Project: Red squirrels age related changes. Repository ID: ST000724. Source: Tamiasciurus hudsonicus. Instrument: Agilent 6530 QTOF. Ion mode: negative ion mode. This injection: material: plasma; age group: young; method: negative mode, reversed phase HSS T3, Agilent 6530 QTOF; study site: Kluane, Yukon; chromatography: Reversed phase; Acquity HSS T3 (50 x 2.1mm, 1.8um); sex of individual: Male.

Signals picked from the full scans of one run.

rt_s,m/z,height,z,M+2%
1481,798.568,2.4e3,1,-
1481,277.216,2.1e3,-,-
1481,403.166,2.1e3,-,-
1481,485.274,1.3e4,-,-
1481,833.523,1.3e4,1,-
1481,883.537,1.2e4,1,-
1481,625.446,1.1e4,1,13
1481,734.514,1.0e4,1,-
1481,483.274,9.6e3,1,-
1481,647.446,9.5e3,1,49
1481,179.056,8.5e3,1,-
1481,861.552,8.2e3,1,22
1481,447.253,8.0e3,1,-
1481,486.279,7.4e3,1,37
1481,192.928,6.2e3,-,-
1481,754.537,6.0e3,1,-
1481,478.295,5.5e3,-,-
1481,705.391,5.4e3,1,57
1481,339.200,5.0e3,-,-
1481,279.232,4.5e3,1,-
1481,857.522,4.1e3,1,-
1481,225.061,4.0e3,-,-
1481,255.232,3.7e3,1,-
1481,283.263,3.6e3,1,-
1481,362.237,3.0e3,1,-
1481,755.542,2.9e3,-,-
1481,148.930,2.9e3,-,-
1481,756.554,2.9e3,1,-
1481,323.220,2.6e3,-,-
1481,194.924,2.5e3,-,-
1481,714.515,2.2e3,-,-
1481,691.537,2.1e3,1,-
1481,281.247,2.1e3,-,-
1481,347.221,2.1e3,-,-
1481,431.191,2.0e3,-,-
1482,736.528,1.3e4,1,29
1482,768.553,8.7e3,1,26
1482,868.566,4.2e3,1,68
1482,859.536,3.7e3,1,-
1482,351.252,2.3e3,-,-
1482,812.580,1.3e4,1,-
1482,386.237,4.9e3,1,-
1482,562.297,4.4e3,1,16
1482,128.950,3.8e3,-,-
1482,870.449,3.5e3,1,81
1482,946.577,2.0e3,1,-
1482,809.550,1.9e3,-,-
1482,142.929,1.9e3,-,-
1483,574.497,8.7e3,1,40
1483,119.036,6.1e3,-,-
1483,513.281,2.0e3,-,-
1483,908.574,3.7e3,-,-
1483,836.576,2.4e3,1,-
1484,738.623,8.7e3,1,-
1484,846.555,3.5e3,1,-
1484,628.552,3.1e3,1,12
1485,922.579,4.2e3,1,22
1485,857.586,1.9e3,-,-
1485,844.562,4.9e3,-,-
1486,806.550,4.6e3,1,-
1487,698.513,1.1e4,1,-
1487,767.544,8.2e3,-,-
1487,728.525,1.2e4,1,-
1487,134.865,2.1e3,-,-
1488,819.553,9.7e3,-,-
1488,736.530,6.2e3,1,18
1488,710.513,4.1e3,-,-
1489,596.525,2.7e3,1,-
1489,820.548,8.5e3,1,17
1490,914.522,2.4e3,1,26
1490,808.521,2.1e3,1,-
1490,812.582,8.3e3,1,18
1490,712.529,7.6e3,1,13
1491,801.610,3.2e3,-,-
1491,802.589,2.4e3,-,-
1492,790.542,1.3e4,-,-
1492,760.529,7.9e3,1,-
1492,792.546,2.5e3,-,-
1493,788.582,7.6e3,1,-
1494,716.524,1.0e4,1,14
1494,700.530,1.0e4,1,11
1494,515.290,4.2e3,1,37
1494,890.526,2.9e3,1,-
1495,872.564,1.3e4,1,15
1495,435.345,8.7e3,1,-
1495,496.286,7.4e3,-,-
1496,540.313,4.2e3,1,17
1496,824.582,3.1e3,1,-
1496,862.549,2.8e3,-,-
1496,940.548,2.8e3,1,-
1496,231.931,2.6e3,-,-
1498,217.952,1.1e4,-,-
1498,736.528,1.1e4,1,-
1498,683.487,2.1e3,-,-
1498,362.946,1.9e3,-,-
1498,906.585,4.4e3,1,18
1499,946.579,9.0e3,1,23
1499,868.565,8.1e3,1,48
1499,174.954,4.1e3,-,-
1499,218.954,2.7e3,-,-
